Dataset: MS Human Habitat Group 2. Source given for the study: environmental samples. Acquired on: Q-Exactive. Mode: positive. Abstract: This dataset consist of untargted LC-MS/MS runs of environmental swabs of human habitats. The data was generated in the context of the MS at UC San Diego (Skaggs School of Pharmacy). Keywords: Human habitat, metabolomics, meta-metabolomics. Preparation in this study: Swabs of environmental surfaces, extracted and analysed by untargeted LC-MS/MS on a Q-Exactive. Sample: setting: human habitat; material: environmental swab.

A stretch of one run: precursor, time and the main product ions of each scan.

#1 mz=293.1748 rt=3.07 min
293.1779 859
259.1578 684
125.0962 679
123.0805 805
121.1013 647
109.1014 658
107.0858 924
99.0445 801
95.0859 999
93.0703 769

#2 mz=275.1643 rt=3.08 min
275.1683 999
257.1541 616
241.1468 752
135.0804 705
121.1013 676
109.1014 620
107.0859 721
95.0860 617
93.0703 618
81.0704 692

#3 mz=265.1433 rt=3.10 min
265.1414 999
123.0806 409
109.1015 369
109.0650 419
107.0857 370
99.0444 611
95.0859 342
95.0495 338
93.0703 368
81.0704 320

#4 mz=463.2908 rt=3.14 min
463.2893 999
251.1296 57
151.0742 52
149.0253 53
125.0962 56
123.0806 55
111.0442 56
107.0859 55
99.0444 53
95.0497 50

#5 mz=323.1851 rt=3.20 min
323.1820 999
205.1021 107
139.0754 107
135.0804 97
123.0805 98
109.0651 121
107.0858 102
101.0601 106
99.0444 166
95.0496 103

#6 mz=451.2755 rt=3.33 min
451.2714 999
433.2623 63
417.2120 60
335.1869 50
245.1374 56
215.1271 71
125.0962 62
99.0445 51
95.0860 50
81.0705 51

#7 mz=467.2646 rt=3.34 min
467.2619 999
449.2517 115
409.2183 79
351.1776 133
125.0962 91
123.0807 100
109.0651 102
107.0860 94
99.0446 108
95.0496 112

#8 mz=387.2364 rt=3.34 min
387.2351 999
137.0599 43
135.0804 43
125.0978 55
123.0806 42
109.0651 53
107.0858 54
99.0445 59
95.0859 45
81.0705 42

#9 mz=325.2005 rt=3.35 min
135.0805 674
125.0978 657
123.0806 740
109.0651 873
107.0859 931
99.0444 999
95.0859 792
93.0703 744
89.0602 634
81.0712 642

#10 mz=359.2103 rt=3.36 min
209.1202 814
143.0721 930
125.0962 999
111.0808 787
107.0858 862
99.0444 765
97.1016 663
95.0860 863
83.0861 948
81.0705 666

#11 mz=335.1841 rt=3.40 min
335.1826 999
125.0963 135
123.0807 84
109.0651 83
107.0858 106
99.0456 90
95.0860 94
93.0713 74
85.0653 70
81.0704 77

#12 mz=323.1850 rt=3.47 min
323.1885 999
135.0805 368
123.0806 310
109.0651 336
99.0445 362
95.0860 330
95.0496 301
93.0704 308
91.0547 331
86.0970 431

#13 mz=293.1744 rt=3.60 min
293.1778 999
209.1171 999
123.0806 707
119.0857 541
109.0651 517
107.0859 734
105.0703 490
95.0860 639
93.0703 659
81.0704 571

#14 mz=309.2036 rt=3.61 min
291.2003 737
163.1116 538
125.0961 587
123.0806 739
121.1013 528
109.0651 562
107.0859 627
99.0444 999
95.0870 521
93.0703 643

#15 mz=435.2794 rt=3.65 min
435.2777 999
417.2677 32
377.2316 52
335.1826 57
167.0701 50
125.0963 45
109.0653 32
107.0859 39
95.0859 35
93.0704 31

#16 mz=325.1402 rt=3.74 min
291.2002 639
137.0597 738
133.0648 840
125.0978 670
107.0858 910
107.0507 999
99.0445 693
95.0859 844
93.0713 667
81.0705 783

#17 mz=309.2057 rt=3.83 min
309.2099 810
291.2005 999
149.0960 541
125.0962 730
123.0806 674
109.1014 690
107.0858 763
99.0444 821
95.0860 642
93.0703 598

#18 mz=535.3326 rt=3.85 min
535.3303 999
419.2432 73
137.0596 99
125.0963 114
109.1014 63
109.0650 68
107.0859 79
95.0496 71
93.0703 66
89.0602 90

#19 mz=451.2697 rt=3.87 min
451.2679 999
433.2583 100
309.1664 73
149.0963 71
109.0650 68
107.0858 81
99.0443 70
95.0860 76
93.0704 72
81.0705 67

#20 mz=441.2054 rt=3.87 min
383.1821 697
149.0960 562
143.1066 988
125.0962 999
109.0651 570
107.0859 838
99.0444 660
95.0860 661
93.0704 606
81.0705 587

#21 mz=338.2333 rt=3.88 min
275.1640 999
135.0821 605
125.0962 665
123.0806 691
109.0651 667
107.0858 943
99.0444 666
95.0860 990
93.0703 760
81.0705 701

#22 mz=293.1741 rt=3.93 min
293.1777 999
125.0961 400
119.0857 430
109.1014 381
107.0858 512
99.0444 488
95.0860 478
95.0496 378
93.0703 440
81.0704 429

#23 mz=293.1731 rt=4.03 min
149.0959 687
123.0805 772
121.1013 696
119.0857 803
109.1014 635
107.0858 966
99.0444 852
95.0859 999
93.0703 895
81.0704 856

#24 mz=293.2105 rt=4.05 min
277.2206 918
149.0960 716
119.0857 764
109.1014 749
107.0858 999
99.0808 805
99.0444 724
95.0859 959
93.0703 814
81.0704 812

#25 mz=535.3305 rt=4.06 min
535.3319 999
401.2173 84
335.1823 75
227.1269 63
213.1113 62
173.0811 92
149.0959 64
125.0962 113
123.0806 60
107.0859 83

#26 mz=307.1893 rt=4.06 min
307.1937 999
291.2049 778
289.1841 488
123.0806 526
107.0858 512
99.0445 474
95.0860 574
95.0496 429
93.0703 451
81.0704 454

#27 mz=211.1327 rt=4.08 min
211.1359 513
193.1221 997
175.1141 489
149.0596 845
133.1012 487
99.0444 514
95.0495 554
83.0861 574
81.0704 521
81.0340 999

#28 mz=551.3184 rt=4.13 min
551.3201 999
335.1824 318
251.1250 195
227.1271 200
184.0730 240
125.0963 300
107.0870 243
95.0506 177
93.0713 188
89.0603 172

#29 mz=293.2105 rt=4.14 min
277.2207 784
151.1117 999
127.1118 757
119.0857 680
109.1015 723
107.0858 972
95.0860 931
95.0496 820
93.0703 777
81.0704 838

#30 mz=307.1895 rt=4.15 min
307.1939 999
291.2001 688
289.1795 643
261.1845 425
191.1065 446
107.0859 431
99.0445 576
95.0860 526
93.0703 485
81.0704 507

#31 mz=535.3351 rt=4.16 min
535.3294 999
477.2828 89
335.1820 96
137.0599 83
125.0962 145
123.0808 90
107.0859 151
95.0859 83
95.0495 82
81.0705 88

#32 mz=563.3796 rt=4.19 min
563.3762 999
227.1310 11
213.1118 12
189.1146 11
125.0977 18
109.0650 10
107.0858 14
97.1016 11
95.0859 16
81.0712 12

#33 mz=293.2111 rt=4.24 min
275.2001 999
151.1116 514
133.1012 461
121.1028 482
119.0857 440
109.1014 444
107.0858 494
95.0860 572
93.0703 594
81.0704 558

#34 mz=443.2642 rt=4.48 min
443.2619 658
217.1465 423
189.1122 506
135.1168 646
125.0962 999
107.0858 621
99.0444 404
97.1016 571
93.0703 561
81.0704 497

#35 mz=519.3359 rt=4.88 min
519.3340 999
149.0960 123
133.1012 124
125.0962 181
121.1014 111
109.1014 159
107.0858 184
95.0859 155
93.0703 146
81.0705 166

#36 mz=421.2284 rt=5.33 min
421.2321 467
342.2693 246
341.2660 999
322.1465 24
321.1434 157
221.0547 63
203.0442 38
146.9817 191

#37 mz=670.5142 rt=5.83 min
284.2661 218
283.2629 999
177.1121 44
149.1172 33
133.0860 136
131.1066 104
117.0912 30
89.0602 235
87.0446 42
85.1017 37

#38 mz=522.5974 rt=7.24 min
522.5970 999
495.8362 38
461.7379 12
408.4846 10
381.3307 100
348.1110 13
270.3185 25
136.9409 10
91.9231 10
90.9773 16

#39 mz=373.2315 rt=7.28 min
373.2370 227
335.6901 30
328.2303 257
327.2267 999
327.1926 78
314.1133 30
290.9958 27
229.2873 25
95.0868 41
90.9771 639

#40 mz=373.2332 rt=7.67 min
373.2378 198
358.7169 25
329.2502 29
328.2296 209
327.2267 999
327.1924 71
202.0430 30
150.9755 22
90.9781 568

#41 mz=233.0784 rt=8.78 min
210.9545 242
206.9817 527
204.9354 317
193.9330 243
188.9710 266
117.9997 871
113.9655 631
99.9887 950
88.0228 228
84.9613 999
